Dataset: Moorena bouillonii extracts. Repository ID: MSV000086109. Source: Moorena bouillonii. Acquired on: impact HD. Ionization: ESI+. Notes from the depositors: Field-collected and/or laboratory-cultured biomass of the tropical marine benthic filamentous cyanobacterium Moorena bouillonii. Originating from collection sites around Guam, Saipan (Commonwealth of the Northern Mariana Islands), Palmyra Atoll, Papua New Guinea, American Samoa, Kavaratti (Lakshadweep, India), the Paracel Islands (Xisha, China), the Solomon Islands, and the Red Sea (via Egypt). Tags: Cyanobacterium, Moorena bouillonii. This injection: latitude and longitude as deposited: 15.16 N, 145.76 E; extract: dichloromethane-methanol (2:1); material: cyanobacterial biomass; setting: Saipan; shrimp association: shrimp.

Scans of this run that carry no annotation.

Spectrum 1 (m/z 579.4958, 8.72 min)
- 123.0140 3
- 153.0285 2
- 193.0620 3
- 292.1520 2
- 535.2680 7
- 536.2713 2
- 576.5413 2
- 577.3152 7
- 577.4684 2
- 579.4964 100

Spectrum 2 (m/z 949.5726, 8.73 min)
- 503.2404 60
- 504.2444 23
- 505.2560 8
- 534.2560 35
- 535.2643 13
- 536.2720 7
- 593.2766 36
- 594.2809 11
- 621.2698 7
- 622.2777 5
- 639.2808 8
- 652.2975 12
- 653.2925 9
- 707.3143 20
- 708.3138 8
- 873.5508 7
- 917.5513 6
- 949.5701 100

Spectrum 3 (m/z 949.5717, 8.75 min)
- 479.2485 10
- 503.2421 41
- 504.2486 18
- 505.2450 16
- 534.2630 31
- 535.2339 7
- 535.2656 15
- 565.2457 8
- 579.2571 8
- 593.2827 20
- 652.2949 11
- 653.2943 11
- 707.3130 27
- 708.3124 10
- 873.5608 12
- 874.5455 8
- 917.5376 7
- 949.5725 100

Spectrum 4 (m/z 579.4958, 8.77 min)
- 123.0169 2
- 177.0738 2
- 193.0640 2
- 209.0605 3
- 235.1111 2
- 251.0769 2
- 295.1445 2
- 307.1800 2
- 337.1924 2
- 474.4318 2
- 535.2703 4
- 536.2820 3
- 576.3748 2
- 577.3141 10
- 577.3834 2
- 577.4702 3
- 579.4963 100

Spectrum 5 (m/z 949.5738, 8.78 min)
- 503.2397 55
- 504.2466 21
- 506.2705 9
- 534.2591 29
- 535.2255 8
- 535.2686 14
- 536.2609 7
- 593.2756 30
- 594.2870 14
- 621.2845 13
- 622.2829 11
- 652.2910 16
- 653.2939 10
- 707.3104 40
- 708.3190 16
- 873.5620 19
- 917.5381 13
- 949.5756 100

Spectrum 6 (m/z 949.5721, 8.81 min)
- 503.2408 41
- 504.2419 18
- 505.2505 6
- 534.2625 24
- 535.2748 6
- 565.2527 5
- 566.2472 5
- 593.2772 28
- 594.2753 12
- 621.2686 8
- 639.2786 5
- 652.2907 6
- 653.2913 8
- 707.3114 41
- 708.3156 18
- 873.5571 6
- 917.5511 6
- 949.5732 100

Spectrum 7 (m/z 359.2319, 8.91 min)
- 359.1391 5
- 359.1840 5
- 359.2319 100

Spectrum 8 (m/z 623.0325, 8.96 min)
- 123.0154 5
- 269.9261 5
- 289.9294 5
- 331.9424 10
- 351.9542 8
- 373.9620 5
- 393.9651 22
- 413.9709 17
- 415.9673 13
- 455.9826 21
- 475.9882 20
- 477.9889 27
- 540.0051 82
- 541.0062 10
- 558.0119 29
- 623.0325 100

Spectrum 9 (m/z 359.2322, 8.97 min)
- 359.2330 100

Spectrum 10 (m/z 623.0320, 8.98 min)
- 247.9137 4
- 287.9341 5
- 289.9335 5
- 331.9456 8
- 351.9514 8
- 353.9466 5
- 393.9632 14
- 395.9603 5
- 413.9711 14
- 415.9658 12
- 455.9789 14
- 457.9819 7
- 475.9913 19
- 477.9866 34
- 540.0045 84
- 541.0072 12
- 558.0142 22
- 623.0317 100

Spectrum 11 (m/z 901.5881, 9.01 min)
- 531.2375 16
- 559.2341 11
- 560.2357 5
- 563.2632 18
- 564.2675 10
- 590.2545 4
- 591.2599 100
- 592.2625 40
- 593.2686 7
- 622.2802 12
- 623.2859 55
- 624.2911 19
- 625.2802 5
- 869.5604 12
- 870.5696 7
- 871.5667 5
- 901.5872 42

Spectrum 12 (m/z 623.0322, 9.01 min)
- 289.9310 6
- 290.9146 4
- 331.9446 7
- 333.9391 5
- 351.9497 8
- 353.9473 6
- 393.9632 18
- 395.9579 4
- 413.9671 9
- 455.9839 15
- 457.9819 4
- 475.9904 15
- 477.9861 35
- 540.0046 76
- 541.0090 8
- 558.0158 25
- 620.5301 5
- 623.0305 100
